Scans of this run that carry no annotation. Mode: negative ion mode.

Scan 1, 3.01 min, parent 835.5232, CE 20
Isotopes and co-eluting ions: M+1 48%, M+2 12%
[171.1055, 13]|[211.1321, 4]|[223.1332, 6]|[235.0824, 13]|[253.0935, 15]|[254.2340, 4]|[275.2120, 17]|[277.2175, 100]|[278.2193, 16]|[279.2286, 4]|[293.2018, 39]|[294.2058, 15]|[296.0670, 5]|[300.7912, 3]|[319.2258, 10]|[319.2587, 4]|[320.2256, 8]|[511.3038, 3]|[513.2838, 3]|[514.3270, 10]|[515.2283, 4]|[515.3485, 3]|[529.3568, 4]|[530.3026, 10]|[769.4989, 4]|[774.4957, 4]|[788.5083, 4]|[789.5267, 25]

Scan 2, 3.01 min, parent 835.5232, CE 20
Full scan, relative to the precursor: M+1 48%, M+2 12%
[161.0410, 7]|[196.1453, 4]|[235.0810, 9]|[253.0936, 10]|[275.1856, 5]|[275.2073, 6]|[277.2168, 100]|[278.2163, 27]|[279.2117, 5]|[279.2234, 11]|[291.1916, 7]|[291.2115, 6]|[293.2086, 20]|[293.2233, 25]|[294.2119, 14]|[295.2266, 11]|[445.2677, 5]|[511.2791, 6]|[513.3109, 4]|[514.3162, 8]|[555.4254, 3]|[555.4551, 6]|[556.4453, 3]|[577.0976, 5]|[789.4999, 12]|[790.5233, 4]|[799.5090, 4]|[823.5461, 3]

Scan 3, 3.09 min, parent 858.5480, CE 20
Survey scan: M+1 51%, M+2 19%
[140.0169, 5]|[279.2303, 55]|[280.2316, 10]|[347.2571, 94]|[348.2627, 9]|[365.2694, 8]|[366.2827, 6]|[476.2770, 5]|[770.4732, 3]|[824.5438, 100]|[825.5441, 62]|[826.5535, 13]|[858.5507, 11]

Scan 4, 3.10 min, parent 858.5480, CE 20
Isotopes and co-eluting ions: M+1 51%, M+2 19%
[249.1580, 3]|[279.2343, 50]|[280.2433, 9]|[281.2487, 4]|[347.2591, 66]|[348.2662, 12]|[365.2679, 13]|[701.2988, 5]|[770.4714, 3]|[824.5491, 100]|[824.6999, 5]|[825.5470, 68]|[826.5537, 10]|[858.5515, 12]

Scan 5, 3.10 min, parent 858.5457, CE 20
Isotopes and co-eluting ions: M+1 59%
[276.2153, 4]|[279.2310, 36]|[280.2163, 4]|[280.2392, 11]|[347.2580, 51]|[348.2655, 12]|[365.2671, 15]|[366.2624, 5]|[476.2647, 5]|[770.4667, 4]|[824.5446, 100]|[825.5465, 47]|[826.5570, 10]|[827.5583, 3]|[858.5530, 7]

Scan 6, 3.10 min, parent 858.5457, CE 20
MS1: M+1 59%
[196.0363, 3]|[268.1855, 5]|[279.2332, 43]|[280.2357, 10]|[280.3286, 5]|[347.2626, 60]|[348.2633, 14]|[365.2437, 4]|[365.2696, 14]|[476.2765, 4]|[824.5444, 100]|[824.7507, 3]|[825.5500, 51]|[826.5562, 19]|[827.5585, 6]|[858.5436, 7]

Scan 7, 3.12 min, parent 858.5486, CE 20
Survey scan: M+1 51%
[140.0103, 5]|[196.0350, 3]|[279.2325, 44]|[280.2264, 8]|[347.2612, 62]|[348.2615, 18]|[365.2766, 8]|[366.2798, 3]|[824.5455, 100]|[825.5524, 52]|[826.5538, 13]|[858.5543, 7]

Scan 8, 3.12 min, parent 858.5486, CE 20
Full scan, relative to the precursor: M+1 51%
[140.0131, 4]|[267.1924, 5]|[279.2326, 45]|[280.2337, 4]|[347.2582, 56]|[348.2680, 13]|[365.2716, 18]|[476.2815, 7]|[701.1970, 4]|[770.4487, 5]|[824.5439, 100]|[825.5512, 48]|[826.5522, 7]|[858.5499, 9]

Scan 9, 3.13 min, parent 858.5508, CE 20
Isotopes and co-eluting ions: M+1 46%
[279.2320, 36]|[280.2332, 10]|[347.2582, 60]|[348.2524, 8]|[348.2736, 11]|[365.2665, 13]|[366.2609, 3]|[476.2712, 5]|[562.3227, 7]|[824.5427, 100]|[825.5407, 77]|[826.5519, 13]|[858.5585, 22]

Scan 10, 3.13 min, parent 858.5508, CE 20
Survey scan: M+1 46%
[196.0359, 4]|[279.2340, 34]|[280.2249, 4]|[280.2428, 5]|[347.2568, 50]|[348.2750, 10]|[349.1922, 5]|[365.2671, 21]|[366.2704, 5]|[499.3327, 4]|[562.5283, 4]|[824.5411, 100]|[825.5427, 56]|[826.5463, 20]|[827.5656, 5]|[858.5421, 7]

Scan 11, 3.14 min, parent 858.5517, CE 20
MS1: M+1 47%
[196.0397, 4]|[267.1898, 3]|[279.2344, 33]|[280.2400, 9]|[293.1892, 4]|[347.2563, 55]|[348.2501, 5]|[348.2708, 10]|[365.2732, 12]|[366.2650, 3]|[476.2704, 9]|[811.5518, 3]|[824.5403, 100]|[825.5485, 47]|[826.5400, 6]|[827.5447, 4]|[842.5469, 4]|[858.5470, 10]

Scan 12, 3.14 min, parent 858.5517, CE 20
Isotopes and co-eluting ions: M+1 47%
[185.1572, 3]|[224.0725, 6]|[279.2302, 67]|[280.2263, 4]|[347.2573, 59]|[347.3329, 5]|[348.2432, 8]|[348.2638, 18]|[349.2472, 3]|[365.2692, 18]|[458.2540, 4]|[476.2667, 4]|[477.2707, 3]|[544.2929, 3]|[757.1320, 3]|[770.4629, 6]|[824.4639, 5]|[824.5479, 100]|[825.5504, 57]|[826.5502, 24]|[858.5546, 28]

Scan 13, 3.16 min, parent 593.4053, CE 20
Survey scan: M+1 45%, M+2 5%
[112.0088, 28]|[125.1673, 25]|[218.0718, 25]|[278.0285, 25]|[292.2062, 25]|[348.6693, 25]|[349.8196, 100]

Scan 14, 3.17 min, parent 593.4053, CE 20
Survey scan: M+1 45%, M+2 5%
[103.0646, 100]|[188.8240, 76]|[363.8689, 50]|[556.4156, 76]

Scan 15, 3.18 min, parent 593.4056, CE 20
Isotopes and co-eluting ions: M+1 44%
[109.8487, 65]|[137.0271, 65]|[152.0147, 77]|[162.9044, 100]|[195.8588, 65]|[238.2606, 65]|[331.2919, 65]

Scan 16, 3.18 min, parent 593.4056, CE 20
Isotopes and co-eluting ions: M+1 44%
[120.0490, 68]|[136.8964, 100]|[176.8414, 84]|[297.0708, 96]|[396.7570, 72]|[435.1381, 68]

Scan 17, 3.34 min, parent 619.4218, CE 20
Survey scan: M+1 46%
[179.1123, 100]

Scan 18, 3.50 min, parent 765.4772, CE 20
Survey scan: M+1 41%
[227.0287, 4]|[231.2124, 13]|[235.0806, 11]|[235.0982, 7]|[249.1900, 100]|[250.1920, 4]|[251.2012, 70]|[254.0997, 11]|[271.2267, 5]|[275.2006, 4]|[276.2177, 4]|[277.2116, 13]|[278.2290, 6]|[279.2333, 47]|[280.2120, 4]|[280.2383, 13]|[293.3057, 5]|[337.2597, 5]|[485.2256, 14]|[487.2819, 4]|[487.3252, 5]|[488.2986, 7]|[505.2574, 12]|[506.2726, 5]|[507.2410, 4]|[507.2787, 19]|[508.2936, 12]|[765.4778, 48]

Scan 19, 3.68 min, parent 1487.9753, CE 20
[743.4886, 100]|[744.4891, 37]|[745.4965, 4]|[1487.9794, 12]

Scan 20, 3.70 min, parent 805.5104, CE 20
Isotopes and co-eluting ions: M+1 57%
[193.9017, 4]|[219.2117, 4]|[252.2192, 4]|[253.0879, 5]|[253.2220, 3]|[255.2268, 13]|[263.2025, 50]|[264.1993, 3]|[277.0368, 3]|[277.2196, 100]|[278.2196, 23]|[315.1261, 4]|[358.0532, 7]|[380.0399, 3]|[509.1209, 14]

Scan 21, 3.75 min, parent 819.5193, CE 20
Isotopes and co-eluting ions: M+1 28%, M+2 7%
[148.9950, 1]|[164.9861, 2]|[206.9971, 2]|[225.0072, 16]|[226.0141, 2]|[227.0034, 1]|[537.2809, 2]|[538.2684, 3]|[561.2770, 5]|[562.2806, 2]|[817.5157, 41]|[819.5187, 100]

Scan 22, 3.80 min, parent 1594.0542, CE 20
[277.2189, 49]|[278.2253, 7]|[513.3116, 13]|[773.5132, 20]|[774.5247, 9]|[819.5301, 100]|[820.5320, 45]|[1548.0237, 3]

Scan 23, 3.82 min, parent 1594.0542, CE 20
[277.2185, 51]|[278.2175, 5]|[513.3043, 9]|[773.5247, 21]|[774.5196, 11]|[819.5287, 100]|[820.5334, 43]|[1549.0477, 4]

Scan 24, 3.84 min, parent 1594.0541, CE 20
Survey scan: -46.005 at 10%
[277.2183, 47]|[278.2220, 4]|[513.3002, 9]|[773.5286, 18]|[774.5165, 6]|[819.5312, 100]|[820.5400, 37]|[821.4937, 3]|[1569.5463, 3]

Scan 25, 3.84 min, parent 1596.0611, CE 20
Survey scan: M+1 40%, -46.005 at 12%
[277.2168, 84]|[278.2193, 9]|[496.3175, 4]|[513.3011, 14]|[514.2958, 4]|[773.5262, 28]|[774.5215, 15]|[776.5453, 9]|[819.5291, 100]|[820.5308, 99]|[821.5414, 42]|[1549.0990, 3]|[1550.0706, 5]

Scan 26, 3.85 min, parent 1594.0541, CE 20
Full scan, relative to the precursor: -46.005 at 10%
[277.2146, 38]|[513.3094, 19]|[514.3123, 5]|[746.3290, 7]|[773.5177, 14]|[774.5233, 12]|[774.9076, 8]|[819.5305, 100]|[820.5258, 37]|[844.5322, 10]|[847.5510, 9]

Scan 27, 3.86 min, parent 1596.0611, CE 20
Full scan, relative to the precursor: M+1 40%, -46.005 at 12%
[117.3920, 4]|[277.2147, 33]|[278.2163, 13]|[278.4998, 4]|[291.2371, 5]|[322.5181, 4]|[445.2316, 5]|[514.3301, 12]|[631.7899, 7]|[683.4937, 7]|[773.5250, 10]|[774.5462, 5]|[819.5278, 100]|[820.4329, 5]|[820.4987, 29]|[820.5408, 49]|[821.5008, 8]|[821.5953, 5]|[843.5519, 6]|[845.4337, 6]|[846.5152, 8]|[847.5433, 21]|[848.5345, 19]|[859.5258, 6]|[1548.0734, 5]|[1548.9492, 12]|[1549.0566, 9]|[1589.2072, 8]

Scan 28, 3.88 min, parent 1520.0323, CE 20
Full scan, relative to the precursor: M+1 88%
[745.5047, 100]|[745.6928, 3]|[746.5103, 35]

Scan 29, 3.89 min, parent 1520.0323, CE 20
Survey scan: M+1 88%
[745.5075, 100]|[746.5189, 47]|[746.8477, 4]|[749.9244, 5]|[757.3321, 11]|[772.4761, 3]|[794.5172, 7]

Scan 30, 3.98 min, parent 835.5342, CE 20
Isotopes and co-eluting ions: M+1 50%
[145.1036, 1]|[152.9920, 3]|[222.9910, 2]|[241.0154, 13]|[253.0848, 1]|[255.2348, 24]|[256.2374, 4]|[259.0226, 1]|[277.2120, 3]|[279.2459, 2]|[281.2463, 16]|[297.0360, 2]|[391.2356, 6]|[393.2151, 1]|[417.2484, 1]|[492.4761, 1]|[553.2827, 5]|[554.2960, 2]|[571.2797, 1]|[579.2700, 2]|[597.3124, 1]|[630.1295, 1]|[633.0527, 1]|[634.5175, 1]|[831.7668, 1]|[831.9835, 1]|[833.4854, 1]|[835.5344, 100]

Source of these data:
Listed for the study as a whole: Arabidopsis thaliana, Oryza sativa, Solanum melongena, blank sample
Instrument: Waters XEVO-G2QTOF
Project: A lipidome atlas in MS-DIAL 4 (Plants study)
Accession: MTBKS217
